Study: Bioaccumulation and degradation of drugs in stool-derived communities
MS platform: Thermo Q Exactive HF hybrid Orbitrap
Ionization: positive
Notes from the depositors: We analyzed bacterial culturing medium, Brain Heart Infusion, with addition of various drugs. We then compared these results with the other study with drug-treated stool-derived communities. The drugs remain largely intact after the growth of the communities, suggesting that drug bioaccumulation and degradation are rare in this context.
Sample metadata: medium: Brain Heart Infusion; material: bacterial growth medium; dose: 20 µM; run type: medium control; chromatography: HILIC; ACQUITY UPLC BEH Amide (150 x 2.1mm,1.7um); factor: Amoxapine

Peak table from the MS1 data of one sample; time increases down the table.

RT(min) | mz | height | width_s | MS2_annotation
0.79 | 314.2075 | 9.7e6 | 7 |
0.79 | 79.0217 | 3.1e8 | 2 |
0.79 | 182.9852 | 2.9e7 | 16 |
0.79 | 110.0203 | 5.3e6 | 19 |
0.81 | 140.0707 | 8.9e6 | 8 | C7H10NO2+
0.81 | 141.9587 | 8.0e6 | 16 |
0.81 | 213.1387 | 7.2e6 | 6 | C14H17N2+
0.81 | 185.0970 | 4.8e6 | 5 |
0.83 | 79.0217 | 2.0e8 | 2 |
0.83 | 165.1387 | 2.2e7 | 5 | C10H17N2+
0.83 | 191.1543 | 8.2e6 | 5 | C12H19N2+
0.83 | 124.0872 | 5.4e6 | 3 | C6H10N3+
0.84 | 102.1280 | 9.7e6 | 6 | C6H16N+
0.84 | 199.1230 | 8.9e6 | 7 | C13H15N2+
0.84 | 293.1132 | 6.8e6 | 4 |
0.86 | 185.0921 | 6.4e6 | 5 |
0.86 | 157.0972 | 5.7e6 | 5 | C7H13N2O2+
0.87 | 250.1162 | 7.4e6 | 5 |
0.87 | 88.1124 | 4.8e6 | 2 |
0.88 | 298.0968 | 8.3e7 | 6 | 5'-methylthioadenosine, C11H15N5O3S [M+H]+
0.89 | 79.0216 | 1.4e8 | 7 |
0.89 | 228.1343 | 5.3e7 | 7 | C10H18N3O3+
0.89 | 151.1230 | 3.7e7 | 6 | C9H15N2+
0.89 | 124.0870 | 7.2e6 | 4 | C6H10N3+
0.89 | 213.1234 | 6.5e6 | 9 | C10H17N2O3+
0.89 | 211.1077 | 1.1e7 | 7 | C10H15N2O3+
0.90 | 74.0969 | 5.1e6 | 8 |
0.91 | 88.1125 | 5.1e6 | 5 |
0.92 | 185.1073 | 9.7e6 | 6 | C12H13N2+
0.92 | 61.0402 | 5.3e6 | 3 |
0.93 | 243.1340 | 9.4e6 | 5 | C11H19N2O4+
0.93 | 262.1187 | 6.0e6 | 6 |
0.94 | 124.0870 | 6.9e6 | 5 | C6H10N3+
0.95 | 186.0761 | 6.4e6 | 7 | C8H12NO4+
0.96 | 183.0916 | 6.1e6 | 4 |
0.96 | 220.1179 | 6.3e7 | 4 | pantothenic acid, C9H17NO5 [M+H]+
0.97 | 124.0394 | 8.0e6 | 2 | C6H6NO2+
0.97 | 118.0864 | 6.0e6 | 5 |
0.98 | 88.1125 | 4.8e6 | 4 |
0.98 | 242.1499 | 6.6e7 | 10 |
0.98 | 225.1234 | 1.3e7 | 9 | C11H17N2O3+
0.98 | 264.1319 | 1.2e7 | 9 |
0.99 | 199.1077 | 3.6e7 | 7 | C9H15N2O3+
1.01 | 132.1020 | 2.2e7 | 12 | C6H14NO2+
1.01 | 411.2603 | 2.1e7 | 9 | C20H35N4O5+
1.01 | 175.1077 | 1.2e7 | 5 |
1.01 | 86.0968 | 6.8e6 | 17 | C5H12N+
1.01 | 118.0864 | 6.4e6 | 4 |
1.01 | 243.1536 | 5.7e6 | 9 |
1.01 | 255.0063 | 5.2e6 | 6 |
1.02 | 79.0217 | 6.6e7 | 4 |
1.02 | 124.0873 | 5.8e6 | 3 | C6H10N3+
1.02 | 185.0921 | 1.2e7 | 7 |
1.03 | 276.1343 | 7.2e6 | 8 | C14H18N3O3+
1.04 | 137.1074 | 1.2e7 | 9 | C8H13N2+
1.05 | 124.0395 | 3.5e7 | 5 | C6H6NO2+
1.05 | 214.1186 | 1.2e7 | 6 | C9H16N3O3+
1.05 | 88.1125 | 5.0e6 | 2 |
1.06 | 124.0871 | 8.8e6 | 6 | C6H10N3+
1.06 | 118.0864 | 6.7e6 | 2 |
1.06 | 102.1280 | 1.2e7 | 15 | C6H16N+
1.06 | 330.2024 | 1.2e7 | 10 | C15H28N3O5+
1.06 | 427.2553 | 9.1e6 | 8 | C20H35N4O6+
1.06 | 140.0819 | 8.3e6 | 6 | C6H10N3O+
1.06 | 215.1391 | 5.4e6 | 7 |
1.08 | 227.1027 | 3.8e7 | 4 | C10H15N2O4+
1.08 | 246.0908 | 5.1e6 | 6 | C9H16N3O3S+
1.09 | 209.0921 | 8.5e6 | 6 | C10H13N2O3+
1.09 | 150.0775 | 6.2e6 | 7 |
1.10 | 79.0217 | 5.6e7 | 5 |
1.12 | 195.1493 | 5.2e6 | 9 | C11H19N2O+
1.13 | 124.0871 | 8.2e6 | 2 | C6H10N3+
1.13 | 88.1125 | 5.3e6 | 6 |
1.14 | 170.0812 | 1.7e7 | 8 | pyridoxine, C8H11NO3 [M+H]+
1.14 | 314.1054 | 3.8e8 | 13 |
1.14 | 178.1339 | 1.1e7 | 6 | C10H16N3+
1.14 | 157.5565 | 7.3e6 | 5 |
1.15 | 212.1030 | 4.8e7 | 7 | C9H14N3O3+
1.15 | 195.0765 | 1.7e7 | 7 | C9H11N2O3+
1.16 | 226.1187 | 1.3e7 | 8 | C10H16N3O3+
1.16 | 123.0918 | 5.7e6 | 2 | C7H11N2+
1.16 | 137.1074 | 3.1e7 | 4 | C8H13N2+
1.18 | 181.0972 | 6.3e6 | 8 | C9H13N2O2+
1.18 | 74.0969 | 4.9e6 | 2 |
1.19 | 245.0956 | 4.9e7 | 8 | C10H17N2O3S+
1.19 | 184.1081 | 1.0e7 | 9 | C8H14N3O2+
1.22 | 137.1074 | 3.9e7 | 4 | C8H13N2+
1.22 | 149.1074 | 9.1e6 | 6 | C9H13N2+
1.23 | 88.1125 | 6.9e6 | 5 |
1.23 | 228.1343 | 6.2e6 | 9 | C10H18N3O3+
1.23 | 74.0969 | 5.0e6 | 5 |
1.24 | 276.1344 | 3.1e7 | 9 | C14H18N3O3+
1.27 | 86.0604 | 6.7e6 | 5 | C4H8NO+
1.28 | 147.0764 | 6.0e6 | 5 |
1.29 | 206.1023 | 9.0e6 | 8 | C8H16NO5+
1.30 | 79.0218 | 3.8e7 | 2 |
1.33 | 79.0217 | 3.6e7 | 3 |
1.33 | 167.1179 | 5.6e6 | 9 | C9H15N2O+
1.36 | 79.0217 | 3.4e7 | 4 |
1.36 | 183.1128 | 6.1e6 | 13 |
1.38 | 123.0918 | 2.8e7 | 8 | C7H11N2+
1.38 | 132.1020 | 1.3e7 | 26 | C6H14NO2+
1.38 | 118.0864 | 8.6e6 | 5 |
1.38 | 135.0917 | 8.5e6 | 7 |
1.38 | 170.0812 | 8.4e6 | 7 | C8H12NO3+
1.38 | 102.1280 | 7.4e6 | 7 | C6H16N+
1.38 | 427.2552 | 6.6e6 | 7 |
1.40 | 227.1026 | 2.7e7 | 5 |
1.42 | 158.0812 | 3.1e7 | 7 | C7H12NO3+
1.42 | 234.0849 | 5.4e6 | 7 |
1.43 | 196.1697 | 2.0e7 | 101 | C12H22NO+
1.43 | 109.0763 | 1.5e7 | 3 | C6H9N2+
1.43 | 198.1853 | 8.1e6 | 105 | C12H24NO+
1.46 | 79.0217 | 2.7e7 | 2 |
1.47 | 212.1030 | 6.7e7 | 8 | C9H14N3O3+
1.53 | 184.0639 | 3.3e7 | 7 | C5H14NO4S+
1.54 | 245.0955 | 3.4e7 | 8 | C10H17N2O3S+
1.54 | 124.0871 | 1.2e7 | 21 | C6H10N3+
1.57 | 88.1125 | 1.4e7 | 11 | C5H14N+
1.57 | 226.1187 | 1.2e7 | 7 | C10H16N3O3+
1.58 | 136.0618 | 4.4e7 | 1 | C5H6N5+
1.58 | 79.0217 | 2.9e7 | 9 |
1.59 | 102.1280 | 7.7e6 | 9 | C6H16N+
1.60 | 109.0763 | 1.9e7 | 7 | C6H9N2+
1.61 | 328.1868 | 8.3e6 | 5 | C15H26N3O5+
1.62 | 88.1125 | 6.4e6 | 5 |
1.63 | 378.1886 | 9.5e6 | 4 |
1.64 | 136.0618 | 3.7e8 | 4 | C5H6N5+
1.64 | 243.1341 | 5.8e7 | 6 |
1.64 | 485.2609 | 8.2e6 | 4 |
1.64 | 137.0589 | 6.8e6 | 5 |
1.65 | 153.1023 | 6.9e6 | 7 | C8H13N2O+
1.65 | 118.0865 | 5.7e6 | 9 |
1.66 | 105.0702 | 3.1e7 | 5 | C8H9+
1.66 | 122.0966 | 2.5e7 | 5 | C8H12N+
1.66 | 194.1653 | 6.9e6 | 5 | C11H20N3+
1.66 | 222.1126 | 4.8e6 | 6 |
1.66 | 79.0217 | 2.7e7 | 6 |
1.66 | 186.0874 | 5.3e6 | 4 | C7H12N3O3+
1.68 | 219.0799 | 1.4e7 | 4 | C8H15N2O3S+
1.68 | 272.1004 | 1.3e7 | 2 |
1.68 | 159.0278 | 5.3e6 | 3 |
1.69 | 118.0865 | 5.2e6 | 16 |
1.70 | 137.0458 | 2.0e8 | 4 |
1.70 | 206.1024 | 1.2e7 | 6 | C8H16NO5+
1.71 | 404.1427 | 3.5e7 | 2 |
1.71 | 164.0820 | 2.9e7 | 4 | C8H10N3O+
1.72 | 114.0663 | 2.1e8 | 2 | C4H8N3O+
1.72 | 200.1030 | 9.8e6 | 4 | C8H14N3O3+
1.72 | 183.0765 | 6.3e6 | 4 |
1.72 | 74.0969 | 5.8e6 | 7 |
1.72 | 268.1041 | 4.9e8 | 5 | C10H14N5O4+
1.72 | 250.1048 | 1.0e7 | 2 |
1.72 | 67.0253 | 5.9e6 | 5 |
1.72 | 269.1015 | 4.9e6 | 5 |
1.73 | 95.0607 | 1.3e7 | 2 |
1.74 | 60.0449 | 5.6e6 | 9 |
1.74 | 223.1441 | 4.9e6 | 3 | C12H19N2O2+
1.75 | 227.1251 | 2.9e8 | 3 | C8H15N6O2+
1.75 | 88.1125 | 7.7e6 | 5 |
1.75 | 228.1222 | 5.6e6 | 3 |
1.75 | 381.1630 | 5.3e6 | 4 |
1.76 | 114.0664 | 1.3e9 | 3 | C4H8N3O+
1.76 | 115.0697 | 5.7e7 | 2 |
1.76 | 79.0217 | 2.1e7 | 2 |
1.76 | 115.0634 | 1.4e7 | 2 |
1.76 | 117.0852 | 7.5e6 | 2 |
1.76 | 129.1024 | 1.3e7 | 4 | C6H13N2O+
1.76 | 99.0920 | 5.8e6 | 4 | C5H11N2+
1.77 | 84.0812 | 1.1e7 | 4 | C5H10N+
1.77 | 172.1193 | 5.9e6 | 4 | C6H14N5O+
1.78 | 79.0217 | 2.0e7 | 6 |
1.78 | 86.0968 | 1.0e7 | 5 | C5H12N+
1.78 | 102.1281 | 1.7e7 | 19 | C6H16N+
1.79 | 214.0897 | 4.1e7 | 47 |
1.79 | 104.1019 | 1.0e7 | 4 |
1.80 | 167.0928 | 9.8e6 | 4 | C7H11N4O+
1.81 | 113.1637 | 1.6e7 | 4 |
1.82 | 104.1072 | 2.5e9 | 4 | C5H14NO [M]+
1.82 | 105.1106 | 1.4e8 | 4 |
1.83 | 167.1179 | 5.3e6 | 4 |
1.84 | 88.1125 | 7.5e6 | 4 |
1.85 | 139.0866 | 5.5e6 | 3 | C7H11N2O+
1.85 | 409.2445 | 5.8e6 | 4 | C20H33N4O5+
1.86 | 140.0819 | 8.1e6 | 3 |
1.88 | 211.1190 | 6.6e6 | 3 | C9H15N4O2+
1.88 | 79.0217 | 1.7e7 | 17 |
1.88 | 194.1652 | 1.7e7 | 4 | C11H20N3+
1.89 | 124.0871 | 1.3e7 | 18 | C6H10N3+
1.90 | 166.0724 | 1.5e7 | 2 |
1.90 | 154.0723 | 1.5e7 | 3 | C5H7N5O [M+H]+
1.90 | 277.1184 | 1.2e7 | 3 |
1.90 | 358.2701 | 1.0e7 | 3 |
1.90 | 314.1710 | 8.4e6 | 4 | C14H24N3O5+
1.90 | 602.2644 | 6.4e6 | 7 | C29H40N5O7S+
1.90 | 88.0761 | 5.3e6 | 2 |
1.91 | 292.1291 | 1.1e7 | 3 | C14H18N3O4+
1.91 | 156.1132 | 6.2e6 | 3 | C7H14N3O+
1.91 | 340.1868 | 6.2e6 | 5 |
1.92 | 273.1597 | 4.9e6 | 3 | C16H21N2O2+
1.92 | 229.1183 | 8.1e7 | 4 | C10H17N2O4+
1.92 | 85.1326 | 4.2e7 | 3 |
1.92 | 279.1704 | 1.9e7 | 3 |
1.92 | 457.2294 | 1.6e7 | 3 | C20H33N4O8+
1.93 | 174.1125 | 9.0e6 | 3 | C8H16NO3+
1.94 | 121.0650 | 9.1e6 | 2 | C8H9O+
1.95 | 316.1293 | 1.8e7 | 3 |
1.97 | 74.0717 | 3.1e7 | 1 |
1.97 | 183.1129 | 1.3e7 | 2 |
1.97 | 376.2232 | 1.3e7 | 6 |
1.97 | 209.1285 | 1.0e7 | 3 | C11H17N2O2+
1.97 | 255.1704 | 1.4e7 | 3 | C13H23N2O3+
1.97 | 112.0872 | 7.8e6 | 1 |
1.97 | 126.0663 | 5.6e6 | 2 |
1.98 | 194.1652 | 1.3e7 | 3 | C11H20N3+
1.99 | 130.0975 | 2.3e8 | 2 | C5H12N3O+
1.99 | 112.0871 | 2.4e7 | 2 |
1.99 | 70.0656 | 2.2e7 | 2 |
1.99 | 131.1009 | 1.2e7 | 2 |
1.99 | 344.2545 | 1.2e7 | 4 |
1.99 | 289.1546 | 7.9e6 | 2 | C16H21N2O3+
2.00 | 251.1502 | 2.7e8 | 2 |
2.00 | 211.1441 | 7.3e6 | 4 |
2.00 | 746.4195 | 5.2e6 | 2 |
2.01 | 496.2767 | 4.0e7 | 2 | C23H38N5O7+
2.01 | 127.1231 | 1.6e7 | 2 |
2.01 | 84.0812 | 7.1e6 | 4 |
2.01 | 118.0864 | 5.5e6 | 2 |
2.02 | 308.1717 | 2.0e7 | 2 |
2.02 | 317.1344 | 9.2e6 | 6 | C13H21N2O7+
2.02 | 118.0865 | 4.9e6 | 3 |
2.03 | 245.1860 | 1.4e8 | 3 | C12H25N2O3+
2.03 | 112.0508 | 4.7e7 | 3 |
2.03 | 74.0605 | 1.5e7 | 1 |
2.03 | 180.1495 | 6.9e6 | 3 | C10H18N3+
2.03 | 356.2293 | 5.9e6 | 2 |
2.03 | 342.2389 | 1.1e7 | 7 | diprotin A, C17H31N3O4 [M+H]+
2.03 | 197.1285 | 4.9e6 | 3 | C10H17N2O2+
2.04 | 473.2763 | 3.2e7 | 2 | C25H37N4O5+
2.06 | 265.1548 | 7.3e6 | 3 |
2.06 | 318.2177 | 5.4e6 | 2 |
2.06 | 285.1347 | 2.3e7 | 2 |
2.06 | 889.4822 | 1.2e7 | 5 |
2.06 | 237.1347 | 7.8e6 | 2 | C11H17N4O2+
2.08 | 308.1718 | 1.4e7 | 2 |
2.08 | 242.1136 | 7.1e6 | 2 | C10H16N3O4+
2.09 | 279.1704 | 2.6e7 | 2 |
2.09 | 261.0905 | 1.6e7 | 3 | C10H17N2O4S+
2.09 | 269.1068 | 1.5e7 | 2 | C11H17N4O2S+
2.09 | 330.2389 | 7.9e6 | 3 |
2.09 | 636.3393 | 5.6e6 | 3 |
2.10 | 505.3023 | 9.4e6 | 3 |
2.10 | 318.1813 | 5.7e6 | 2 |
2.10 | 137.0458 | 7.7e6 | 3 |
2.10 | 263.1424 | 5.8e6 | 3 | C11H23N2O3S+
2.11 | 427.2917 | 2.1e7 | 3 | C21H39N4O5+
2.11 | 661.4035 | 6.1e6 | 2 | C32H53N8O7+
2.11 | 230.1135 | 4.8e6 | 3 |
2.12 | 235.1188 | 1.3e9 | 2 |
2.12 | 160.1333 | 1.7e7 | 3 | C8H18NO2+
2.12 | 469.2308 | 9.6e6 | 2 | C22H29N8O4+
2.12 | 237.1346 | 2.4e7 | 2 | C11H17N4O2+
2.12 | 236.1163 | 1.7e7 | 2 |
2.13 | 627.3502 | 2.5e7 | 4 |
2.14 | 60.0562 | 1.5e7 | 2 |
2.14 | 270.1925 | 7.3e7 | 2 | C12H24N5O2+
2.14 | 111.0443 | 2.1e7 | 2 | C6H7O2+
2.14 | 116.0821 | 1.2e7 | 2 | C4H10N3O+
2.15 | 328.2231 | 1.1e7 | 5 |
2.16 | 132.1020 | 1.1e7 | 5 |
2.16 | 79.0217 | 9.6e6 | 2 |
2.16 | 146.1176 | 8.8e6 | 3 | C7H16NO2+
2.17 | 491.2868 | 3.3e7 | 3 |
2.17 | 231.1126 | 1.3e7 | 2 | Tetrahydroharman-3-carboxylic acid, C13H14N2O2 [M+H]+
2.18 | 439.2916 | 1.7e7 | 5 | C22H39N4O5+
2.18 | 118.0865 | 5.8e6 | 8 |
2.18 | 316.2231 | 5.6e6 | 3 | C15H30N3O4+
2.18 | 195.1129 | 4.8e6 | 6 | C10H15N2O2+
2.19 | 242.1863 | 4.7e7 | 3 | C12H24N3O2+
2.19 | 362.2080 | 4.8e6 | 3 |
2.20 | 152.0567 | 1.3e8 | 2 | C5H6N5O+
2.20 | 397.2084 | 5.4e7 | 2 | C18H29N4O6+
2.20 | 304.1768 | 3.1e7 | 2 |
2.20 | 558.3289 | 1.9e7 | 2 |
2.20 | 627.3722 | 6.2e6 | 2 |
2.20 | 382.2199 | 6.1e6 | 2 |
2.21 | 288.1489 | 1.0e7 | 2 |
2.22 | 231.1704 | 1.1e8 | 4 | C11H23N2O3+
2.22 | 530.2978 | 3.9e7 | 3 | C27H40N5O6+
2.22 | 265.1548 | 1.3e7 | 2 | Valylphenylalanine, C14H20N2O3 [M+H]+
2.22 | 300.1555 | 9.5e6 | 3 | C13H22N3O5+
2.23 | 256.1768 | 2.2e7 | 2 | C11H22N5O2+
2.23 | 301.1296 | 1.0e7 | 2 | C15H17N4O3+
2.24 | 212.1030 | 2.3e7 | 2 | C9H14N3O3+
2.25 | 192.0867 | 5.5e7 | 3 | C7H14NO5+
2.25 | 217.0971 | 7.7e6 | 2 |
2.25 | 295.1652 | 6.0e6 | 2 | C15H23N2O4+
2.26 | 393.2232 | 8.9e6 | 4 | C17H33N2O8+
2.26 | 254.1610 | 1.1e9 | 2 |
2.26 | 276.1707 | 1.4e7 | 2 | C15H22N3O2+
2.26 | 255.1585 | 1.2e7 | 2 |
2.26 | 195.1128 | 1.2e7 | 2 | C10H15N2O2+
2.26 | 63.5406 | 8.6e6 | 2 |
2.26 | 263.1426 | 6.3e6 | 4 |
2.27 | 209.1033 | 1.2e8 | 2 | C9H13N4O2+
2.27 | 129.1023 | 1.5e7 | 1 |
2.27 | 63.5395 | 1.1e7 | 2 |
2.27 | 328.2231 | 2.2e7 | 3 |
2.28 | 385.2447 | 1.1e8 | 2 | C18H33N4O5+
2.28 | 423.2005 | 6.1e7 | 2 |
2.28 | 243.0531 | 2.5e7 | 2 |
2.28 | 366.1791 | 1.2e7 | 3 |
2.28 | 247.0592 | 8.7e6 | 1 |
2.28 | 461.2430 | 5.2e6 | 3 |
2.29 | 166.0862 | 1.3e9 | 2 | C9H12NO2+
2.29 | 120.0809 | 3.7e8 | 2 | C8H10N+
2.29 | 205.0972 | 2.3e8 | 2 |
2.29 | 188.0706 | 9.5e7 | 2 |
2.29 | 103.0545 | 2.9e7 | 2 |
2.29 | 461.1565 | 1.0e7 | 2 |
2.29 | 118.0653 | 1.0e7 | 2 |
2.29 | 131.0493 | 7.2e6 | 2 | C9H7O+
2.29 | 149.0598 | 6.6e6 | 2 |
2.29 | 107.0494 | 5.5e6 | 2 |
2.29 | 167.0832 | 5.0e6 | 2 |
2.29 | 281.0090 | 1.4e7 | 2 |
2.30 | 241.9981 | 8.2e7 | 2 |
2.30 | 293.1608 | 7.3e6 | 2 | C14H21N4O3+
2.30 | 445.0329 | 7.2e6 | 2 |
2.31 | 86.0968 | 9.5e7 | 1 |
2.31 | 228.1707 | 2.0e7 | 2 | C11H22N3O2+
2.31 | 122.9247 | 1.9e7 | 2 |
2.31 | 292.1170 | 1.1e7 | 2 |
2.31 | 325.9594 | 6.9e6 | 2 |
2.31 | 131.1180 | 5.2e6 | 2 |
2.31 | 409.9207 | 5.0e6 | 2 |
2.31 | 255.1581 | 4.8e6 | 2 |
2.32 | 208.0138 | 5.2e7 | 2 |
2.32 | 291.9751 | 6.2e6 | 2 |
2.33 | 132.1020 | 1.8e9 | 2 |
2.33 | 263.1391 | 7.5e6 | 3 |
2.34 | 133.1053 | 1.1e8 | 3 |
2.34 | 226.1551 | 1.1e8 | 3 | C11H20N3O2+
2.35 | 320.1720 | 1.1e7 | 2 | C15H22N5O3+
2.35 | 229.1548 | 1.7e8 | 2 |
2.36 | 267.1107 | 1.4e7 | 3 |
2.37 | 302.2076 | 6.3e6 | 3 |
2.37 | 340.1635 | 5.9e6 | 2 | C14H27KN3O4+
2.37 | 86.0969 | 3.3e8 | 2 |
2.37 | 133.1054 | 7.7e7 | 2 |
2.37 | 195.0878 | 1.8e7 | 2 | C8H11N4O2+
2.37 | 69.0704 | 1.1e7 | 2 |
2.37 | 212.1031 | 7.4e6 | 2 | C9H14N3O3+
2.37 | 207.1420 | 5.8e6 | 2 |
2.37 | 322.1764 | 5.0e6 | 2 |
2.38 | 322.0550 | 1.6e7 | 1 | C10H13KN5O5+
2.38 | 148.0969 | 1.4e7 | 2 | C6H14NO3+
2.38 | 343.2341 | 5.4e6 | 2 |
2.39 | 156.0422 | 4.0e7 | 3 |
2.39 | 284.0991 | 1.6e7 | 2 | C10H14N5O5+
2.39 | 152.0568 | 5.8e6 | 2 | C5H6N5O+
2.39 | 273.1212 | 2.7e7 | 2 |
2.40 | 235.1653 | 3.4e8 | 2 |
2.41 | 118.0864 | 5.2e9 | 3 |
2.41 | 119.0898 | 2.8e8 | 3 |
2.41 | 345.2246 | 2.5e7 | 2 |
2.41 | 352.2443 | 1.0e7 | 1 |
2.41 | 176.1394 | 8.5e6 | 3 |
2.41 | 462.3037 | 5.0e6 | 1 |
2.41 | 228.1456 | 2.1e7 | 2 |
2.41 | 693.4294 | 5.9e6 | 2 |
2.42 | 115.0869 | 6.4e7 | 2 | C5H11N2O+
2.42 | 288.1918 | 3.1e7 | 3 | C13H26N3O4+
2.42 | 292.1658 | 4.8e6 | 2 |
2.43 | 576.3507 | 4.1e7 | 2 | C28H46N7O6+
2.43 | 217.1548 | 2.9e7 | 2 |
2.43 | 730.3596 | 2.3e7 | 2 | C35H52N7O8S+
2.43 | 562.2906 | 9.9e6 | 2 | C24H44N5O8S+
2.43 | 150.0584 | 3.9e8 | 1 | Methionine, C5H11NO2S [M+H]+
2.43 | 133.0319 | 6.5e7 | 1 | C5H9O2S+
2.44 | 104.0532 | 2.5e7 | 2 | C4H10NS+
2.44 | 838.4460 | 1.1e7 | 2 |
2.44 | 239.1139 | 7.8e6 | 2 | C10H15N4O3+
2.45 | 158.1086 | 1.1e7 | 3 |
2.45 | 385.2447 | 5.7e6 | 3 | C18H33N4O5+
2.45 | 279.1340 | 5.0e6 | 4 | tyrosyl-proline, C14H18N2O4 [M+H]+
2.45 | 237.1234 | 1.3e7 | 2 | C12H17N2O3+
2.46 | 758.4086 | 1.8e7 | 3 | C37H56N7O10+
2.46 | 690.3589 | 8.0e6 | 2 |
2.47 | 652.4032 | 1.0e8 | 2 |
2.47 | 138.0550 | 3.5e7 | 2 | C7H8NO2+
2.47 | 332.2181 | 8.4e6 | 3 |
2.47 | 281.1497 | 5.6e6 | 2 | Val-Tyr, C14H20N2O4 [M+H]+
2.47 | 146.0925 | 4.4e7 | 2 |
2.47 | 144.1020 | 4.0e7 | 2 | C7H14NO2+
2.47 | 247.1112 | 1.0e7 | 2 |
2.48 | 674.3850 | 2.5e7 | 2 |
2.48 | 223.1078 | 7.3e6 | 2 |
2.48 | 330.0599 | 6.8e6 | 2 |
2.49 | 215.1391 | 3.1e7 | 3 | C10H19N2O3+
